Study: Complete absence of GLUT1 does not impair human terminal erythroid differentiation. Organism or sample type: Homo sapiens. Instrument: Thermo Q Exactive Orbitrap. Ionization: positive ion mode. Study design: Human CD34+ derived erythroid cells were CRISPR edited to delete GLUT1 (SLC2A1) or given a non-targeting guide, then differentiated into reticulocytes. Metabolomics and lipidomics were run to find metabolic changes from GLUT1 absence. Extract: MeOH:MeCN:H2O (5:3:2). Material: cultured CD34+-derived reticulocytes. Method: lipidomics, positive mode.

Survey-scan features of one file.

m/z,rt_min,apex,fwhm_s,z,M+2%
559.382,1.34,2.0e4,10,-,-
139.112,1.34,1.7e4,27,-,-
343.154,1.34,1.6e4,7,-,-
220.170,1.34,1.5e4,16,-,-
441.788,1.37,1.6e5,4,-,-
398.326,1.37,1.6e5,5,-,-
399.250,1.37,1.3e5,8,-,-
457.304,1.37,4.2e4,8,-,-
576.293,1.37,3.3e4,17,-,-
158.049,1.37,3.3e4,116,-,-
660.353,1.37,1.9e4,21,-,-
449.338,1.37,1.6e4,9,-,-
253.143,1.37,1.5e4,17,-,-
500.277,1.39,7.5e4,7,-,-
291.253,1.39,4.2e4,7,-,-
321.240,1.39,3.8e4,20,-,-
313.236,1.39,2.9e4,10,-,-
175.001,1.39,2.1e4,52,-,-
337.274,1.39,1.7e4,10,-,-
298.347,1.41,1.1e5,12,1,-
344.227,1.41,2.3e4,9,-,-
313.143,1.43,1.1e5,52,1,-
386.326,1.43,1.0e5,5,-,-
341.305,1.43,7.1e4,14,-,-
528.294,1.43,5.8e4,10,-,-
766.531,1.43,4.3e4,5,-,-
241.026,1.43,4.1e4,92,-,-
253.252,1.43,2.5e4,10,-,-
277.216,1.43,1.9e4,12,-,-
299.258,1.45,1.2e5,14,1,-
678.478,1.45,9.1e4,7,-,-
722.504,1.45,6.6e4,7,-,-
494.324,1.45,6.1e4,9,-,-
260.081,1.45,4.1e4,77,-,-
199.075,1.45,2.6e4,77,-,-
430.258,1.45,2.6e4,40,-,-
259.169,1.45,2.4e4,7,-,-
399.228,1.45,2.2e4,38,-,-
197.022,1.45,2.1e4,67,-,-
182.022,1.45,2.0e4,48,-,-
257.211,1.45,1.7e4,27,-,-
264.268,1.47,1.6e5,12,1,-
634.452,1.47,9.9e4,5,1,-
616.177,1.47,7.0e4,69,1,-
362.245,1.47,4.7e4,12,-,-
452.312,1.47,3.6e4,5,-,-
220.028,1.47,2.2e4,69,-,-
413.231,1.47,2.0e4,21,-,-
590.426,1.50,1.0e5,7,-,-
325.321,1.50,4.1e4,7,-,-
197.117,1.50,1.9e4,72,-,-
475.302,1.50,1.8e4,12,-,-
183.138,1.50,1.6e4,13,-,-
389.111,1.52,1.4e5,8,-,-
299.062,1.52,1.2e5,4,-,-
341.109,1.52,1.1e5,5,-,-
546.400,1.52,1.1e5,7,-,-
524.298,1.52,7.1e4,7,-,-
574.316,1.52,5.5e4,16,1,-
281.247,1.52,5.0e4,26,-,-
568.342,1.52,3.9e4,5,-,-
263.237,1.52,3.6e4,43,-,-
526.360,1.52,3.5e4,12,2,-
372.101,1.52,3.4e4,12,-,-
237.149,1.52,3.0e4,33,-,-
419.315,1.52,2.9e4,22,-,-
293.247,1.52,2.3e4,18,-,-
311.258,1.52,1.8e4,12,-,-
578.309,1.54,1.3e5,12,1,-
558.379,1.54,7.9e4,5,-,-
485.289,1.54,5.0e4,8,-,-
412.341,1.54,4.0e4,7,-,-
490.316,1.54,3.7e4,42,-,-
177.080,1.54,1.8e4,56,-,-
156.102,1.54,1.6e4,52,-,-
542.322,1.56,1.5e5,4,-,-
732.546,1.56,1.4e5,4,-,-
403.232,1.56,6.7e4,7,-,-
458.347,1.56,5.8e4,7,-,-
642.342,1.56,5.1e4,16,1,-
369.125,1.56,4.7e4,22,-,-
278.179,1.56,4.2e4,131,-,-
834.614,1.56,2.5e4,8,-,-
567.344,1.56,2.0e4,20,-,-
483.273,1.58,1.3e5,5,-,-
746.562,1.58,4.8e4,13,-,-
177.043,1.58,4.5e4,135,-,-
790.588,1.58,3.7e4,12,-,-
199.169,1.58,3.6e4,85,-,-
316.285,1.58,3.3e4,23,-,-
173.096,1.58,1.9e4,39,-,-
353.352,1.61,1.0e5,7,-,-
703.539,1.61,3.6e4,10,-,-
318.300,1.61,3.3e4,31,-,-
414.321,1.61,3.0e4,8,-,-
283.226,1.61,2.4e4,61,-,-
230.175,1.61,1.9e4,51,-,-
388.254,1.61,1.6e4,47,-,-
658.509,1.63,1.1e5,13,-,-
570.355,1.63,4.6e4,9,-,-
674.217,1.63,1.9e4,16,-,-
360.209,1.63,1.7e4,13,-,-
267.122,1.65,1.6e5,5,-,-
323.185,1.65,1.2e5,5,-,-
272.258,1.65,5.4e4,16,-,-
184.133,1.65,1.6e4,50,-,-
702.535,1.67,7.9e4,13,-,-
415.320,1.67,5.4e4,8,-,-
702.399,1.67,3.7e4,13,-,-
906.258,1.67,2.6e4,77,-,-
614.483,1.69,1.6e5,12,1,-
227.223,1.69,1.4e5,56,1,-
282.279,1.69,8.5e4,10,-,-
445.292,1.69,5.1e4,6,-,-
659.512,1.69,4.3e4,12,-,-
1178.208,1.69,3.3e4,133,-,-
325.273,1.69,3.1e4,6,-,-
141.091,1.69,2.6e4,43,-,-
907.259,1.69,2.5e4,60,-,-
152.107,1.69,2.0e4,57,-,-
267.195,1.69,1.8e4,56,-,-
283.263,1.71,9.9e4,16,-,-
680.376,1.71,9.5e4,8,-,-
228.232,1.71,6.4e4,108,-,-
580.325,1.71,3.5e4,10,-,-
221.123,1.71,1.9e4,17,-,-
197.154,1.71,1.8e4,69,-,-
253.180,1.71,1.7e4,55,-,-
538.315,1.74,1.6e5,5,-,-
678.433,1.74,1.0e5,7,1,-
483.408,1.74,8.1e4,13,-,-
504.308,1.74,7.1e4,8,1,-
401.265,1.74,5.3e4,7,-,-
762.456,1.74,4.0e4,7,-,-
159.970,1.74,2.0e4,61,-,-
339.289,1.76,1.4e5,8,-,-
341.305,1.76,1.4e5,8,-,-
319.284,1.76,1.3e5,5,-,-
622.408,1.76,1.1e5,7,-,-
439.341,1.76,1.0e5,4,-,-
402.238,1.76,5.4e4,8,-,-
463.316,1.76,4.8e4,29,-,-
285.242,1.76,4.0e4,35,-,-
421.352,1.76,3.9e4,12,-,-
408.361,1.76,3.5e4,16,-,-
213.185,1.76,2.2e4,59,-,-
251.047,1.78,1.5e5,12,-,-
377.326,1.78,1.2e5,16,-,-
571.460,1.78,7.1e4,12,-,-
241.216,1.78,6.0e4,148,-,-
168.102,1.78,5.3e4,148,-,-
311.104,1.78,3.7e4,13,-,-
572.371,1.80,1.5e5,4,-,-
256.300,1.80,9.6e4,5,-,-
421.225,1.80,3.7e4,9,-,-
459.307,1.80,3.5e4,14,-,-
346.331,1.80,2.5e4,8,-,-
175.112,1.80,2.4e4,18,-,-
158.154,1.80,2.0e4,75,-,-
508.304,1.82,1.2e5,5,-,-
445.120,1.82,1.0e5,5,-,-
336.326,1.82,9.5e4,5,-,-
634.408,1.82,8.6e4,4,-,-
666.397,1.82,7.4e4,5,-,-
435.379,1.82,3.3e4,12,-,-
503.333,1.82,3.3e4,18,-,-
720.408,1.82,3.2e4,12,-,-
229.144,1.82,2.1e4,68,-,-
223.063,1.84,1.6e5,7,-,-
548.371,1.84,1.3e5,7,-,-
299.062,1.84,5.5e4,8,-,-
385.342,1.84,4.1e4,5,-,-
223.133,1.84,2.1e4,9,-,-
265.216,1.84,1.6e4,12,-,-
410.374,1.87,1.4e5,4,-,-
397.343,1.87,9.2e4,5,-,-
352.321,1.87,8.8e4,5,-,-
421.271,1.87,6.3e4,5,-,-
443.334,1.87,3.9e4,9,-,-
180.109,1.87,3.1e4,43,-,-
680.449,1.89,1.6e5,8,-,-
394.353,1.89,1.5e5,14,1,-
381.384,1.89,5.3e4,5,-,-
498.438,1.89,3.4e4,5,-,-
399.308,1.89,3.4e4,13,-,-
391.353,1.89,2.5e4,8,-,-
662.439,1.91,4.7e4,7,-,-
606.376,1.91,3.1e4,5,-,-
415.281,1.91,3.1e4,13,-,-
496.377,1.93,9.8e4,5,-,-
420.332,1.93,9.8e4,12,-,-
536.371,1.93,7.1e4,5,-,-
333.300,1.93,6.4e4,16,-,-
344.316,1.93,6.3e4,5,-,-
350.326,1.93,4.6e4,13,-,-
171.138,1.93,4.3e4,72,-,-
461.359,1.93,4.1e4,9,-,-
355.282,1.93,3.3e4,9,-,-
389.269,1.93,2.9e4,5,-,-
373.233,1.93,2.0e4,12,-,-
249.063,1.93,1.8e4,9,-,-
174.112,1.93,1.7e4,5,-,-
223.097,1.95,2.0e4,35,-,-
300.289,1.98,1.5e5,5,-,-
417.335,1.98,6.8e4,13,-,-
153.102,1.98,2.7e4,130,-,-
131.118,2.00,1.6e5,153,-,-
566.381,2.00,1.5e5,4,-,-
506.362,2.00,1.5e5,4,-,-
507.364,2.00,8.8e4,6,-,-
647.304,2.00,6.8e4,5,-,-
850.579,2.00,6.2e4,12,-,-
636.459,2.00,4.6e4,10,-,-
200.096,2.00,3.6e4,91,-,-
218.070,2.00,3.3e4,103,-,-
704.211,2.00,3.3e4,35,-,-
297.279,2.00,2.7e4,31,-,-
429.259,2.00,2.6e4,9,-,-
311.294,2.02,9.3e4,9,-,-
353.341,2.02,6.6e4,9,-,-
473.322,2.02,4.1e4,5,-,-
848.563,2.02,4.0e4,12,-,-
134.118,2.02,3.8e4,140,-,-
981.277,2.02,3.5e4,64,-,-
1118.242,2.02,3.4e4,112,-,-
158.118,2.02,2.7e4,134,-,-
241.122,2.02,2.5e4,86,-,-
907.259,2.02,2.2e4,13,-,-
713.472,2.04,1.6e5,5,1,-
163.111,2.04,1.3e5,5,-,-
341.174,2.04,8.6e4,12,-,-
830.550,2.04,6.6e4,5,1,-
205.110,2.04,4.4e4,108,-,-
268.104,2.04,3.3e4,138,-,-
493.363,2.04,3.1e4,12,-,-
141.091,2.04,2.5e4,48,-,-
151.096,2.04,2.2e4,22,-,-
225.185,2.04,2.1e4,12,-,-
664.454,2.06,1.5e5,6,1,-
369.384,2.06,1.1e5,4,-,-
376.318,2.06,1.0e5,6,-,-
806.552,2.06,7.8e4,9,1,-
319.299,2.06,6.4e4,6,-,-
212.201,2.06,4.6e4,6,-,-
835.586,2.08,1.3e5,5,-,-
385.379,2.08,1.2e5,5,-,-
495.347,2.08,4.6e4,14,-,-
258.063,2.08,2.9e4,17,-,-
423.383,2.08,2.4e4,10,-,-
197.154,2.08,2.1e4,16,-,-
345.202,2.08,2.0e4,8,-,-
508.376,2.10,1.6e5,5,-,-
313.273,2.10,1.3e5,10,-,-
554.479,2.10,1.2e5,5,-,-
353.266,2.10,1.1e5,5,-,-
792.571,2.10,9.8e4,4,-,-
822.584,2.10,9.2e4,9,1,-
355.070,2.10,7.2e4,10,-,-
282.279,2.10,6.6e4,9,-,-
435.270,2.10,3.4e4,16,-,-
180.109,2.10,3.3e4,31,-,-
788.543,2.13,1.5e5,9,-,-
349.237,2.13,4.9e4,8,-,-
139.112,2.13,1.9e4,17,-,-
388.254,2.13,1.7e4,5,-,-
717.554,2.15,6.6e4,5,-,-
692.486,2.17,1.2e5,7,-,-
592.397,2.17,5.6e4,14,-,-
355.287,2.17,3.0e4,23,-,-
265.253,2.17,2.7e4,12,-,-
445.120,2.19,9.0e4,12,-,-
892.590,2.19,4.1e4,9,-,-
539.478,2.19,4.0e4,10,-,-
248.065,2.19,3.4e4,14,-,-
920.622,2.19,3.0e4,5,-,-
372.347,2.21,9.7e4,5,-,-
832.569,2.21,8.5e4,10,1,-
483.427,2.21,7.2e4,8,-,-
231.039,2.21,2.4e4,8,-,-
158.012,2.21,2.4e4,21,-,-
190.012,2.21,2.4e4,14,-,-
344.228,2.21,1.8e4,7,-,-
270.279,2.23,1.5e5,5,-,-
876.595,2.23,9.6e4,9,1,-
760.548,2.23,8.9e4,7,1,-
459.267,2.23,6.5e4,7,-,-
385.234,2.23,5.6e4,9,-,-
517.318,2.23,4.6e4,7,-,-
421.306,2.23,4.2e4,5,-,-
218.107,2.23,3.3e4,104,-,-
902.611,2.23,2.9e4,12,-,-
325.310,2.23,2.8e4,16,-,-
872.564,2.23,2.5e4,8,-,-
199.180,2.23,2.2e4,13,-,-
327.289,2.23,2.0e4,10,-,-
265.216,2.23,1.6e4,14,-,-
399.326,2.26,8.3e4,9,-,-
578.418,2.26,4.8e4,5,-,-
874.581,2.26,4.1e4,13,1,-
776.542,2.26,3.4e4,9,-,-
211.169,2.26,1.8e4,8,-,-
299.164,2.26,1.7e4,8,-,-
608.429,2.28,1.3e5,5,-,-
228.196,2.28,7.2e4,9,-,-
802.558,2.28,6.0e4,22,1,-
856.569,2.28,5.6e4,20,1,-
314.342,2.28,5.4e4,7,-,-
429.089,2.28,5.2e4,5,-,-
226.180,2.28,2.2e4,12,-,-
334.186,2.28,1.9e4,13,-,-
812.542,2.30,9.6e4,12,1,-
395.388,2.30,7.6e4,7,-,-
862.613,2.30,6.9e4,12,1,-
461.361,2.30,3.0e4,7,-,-
574.317,2.30,1.9e4,26,-,-
298.347,2.32,6.2e4,22,-,-
377.268,2.32,3.9e4,5,-,-
774.527,2.32,3.1e4,9,-,-
884.600,2.32,2.3e4,9,-,-
239.128,2.32,2.2e4,20,-,-
310.310,2.34,1.3e5,7,-,-
399.177,2.34,8.2e4,34,-,-
433.254,2.34,4.8e4,38,-,-
381.167,2.34,4.4e4,21,-,-
457.288,2.34,4.4e4,5,-,-
435.270,2.34,3.7e4,32,-,-
489.281,2.34,3.5e4,12,-,-
489.225,2.34,2.8e4,7,-,-
445.255,2.34,2.8e4,12,-,-
419.276,2.34,2.6e4,8,-,-
531.328,2.34,2.4e4,14,-,-
429.259,2.34,2.4e4,10,-,-
229.143,2.34,2.3e4,30,-,-
443.275,2.34,2.1e4,13,-,-
177.127,2.34,2.0e4,9,-,-
197.022,2.34,1.9e4,8,-,-
804.574,2.37,1.3e5,9,1,-
341.305,2.37,1.2e5,8,-,-
459.285,2.37,9.7e4,7,-,-
842.589,2.37,6.7e4,17,1,-
263.160,2.37,3.6e4,70,-,-
463.301,2.37,3.6e4,27,-,-
533.345,2.37,2.7e4,7,-,-
484.155,2.37,2.5e4,18,-,-
375.213,2.37,2.5e4,8,-,-
152.107,2.37,2.3e4,40,-,-
223.133,2.37,1.9e4,22,-,-
165.091,2.37,1.7e4,8,-,-
860.600,2.39,1.6e5,17,1,-
516.356,2.39,1.4e5,5,-,-
814.558,2.39,9.7e4,12,1,-
277.143,2.39,1.9e4,20,-,-
264.172,2.39,1.9e4,17,-,-
318.191,2.39,1.8e4,8,-,-
336.326,2.41,1.0e5,6,-,-
308.279,2.41,8.0e4,5,-,-
581.524,2.41,5.4e4,8,-,-
850.521,2.41,4.4e4,5,-,-
399.326,2.43,1.6e5,5,-,-
758.532,2.43,3.4e4,16,-,-
204.113,2.43,2.7e4,107,-,-
197.154,2.43,2.3e4,12,-,-
886.615,2.43,2.2e4,12,-,-
211.169,2.43,2.2e4,10,-,-
255.159,2.43,1.7e4,18,-,-
190.050,2.45,1.6e5,5,-,-
840.572,2.45,1.3e5,8,1,-
770.532,2.45,1.3e5,5,-,-
139.039,2.45,1.1e5,4,-,-
826.522,2.45,1.1e5,5,-,-
522.434,2.45,9.0e4,4,-,-
744.552,2.45,7.4e4,6,-,-
321.205,2.45,6.0e4,5,-,-
854.551,2.45,3.9e4,12,-,-
147.157,2.45,3.3e4,53,-,-
1177.210,2.45,3.0e4,40,-,-
281.174,2.45,3.0e4,14,-,-
158.154,2.45,2.7e4,34,-,-
263.237,2.45,2.7e4,25,-,-
800.542,2.45,2.4e4,16,-,-
199.133,2.45,2.4e4,17,-,-
907.259,2.45,2.4e4,27,-,-
986.233,2.45,2.2e4,8,-,-
253.180,2.45,2.1e4,34,-,-
394.353,2.45,2.0e4,9,-,-
1008.659,2.47,1.6e5,10,1,-
301.237,2.47,1.6e5,4,-,-
756.552,2.47,1.3e5,9,1,-
399.346,2.47,1.1e5,6,-,-
538.144,2.47,1.1e5,5,-,-
241.179,2.47,5.4e4,6,-,-
171.101,2.47,4.2e4,112,-,-
153.091,2.47,3.5e4,135,-,-
1118.240,2.47,3.2e4,22,-,-
341.108,2.47,3.2e4,6,-,-
798.525,2.47,2.3e4,6,-,-
239.164,2.47,2.3e4,31,-,-
227.164,2.47,2.1e4,27,-,-
299.164,2.47,2.0e4,10,-,-
195.102,2.47,1.9e4,14,-,-
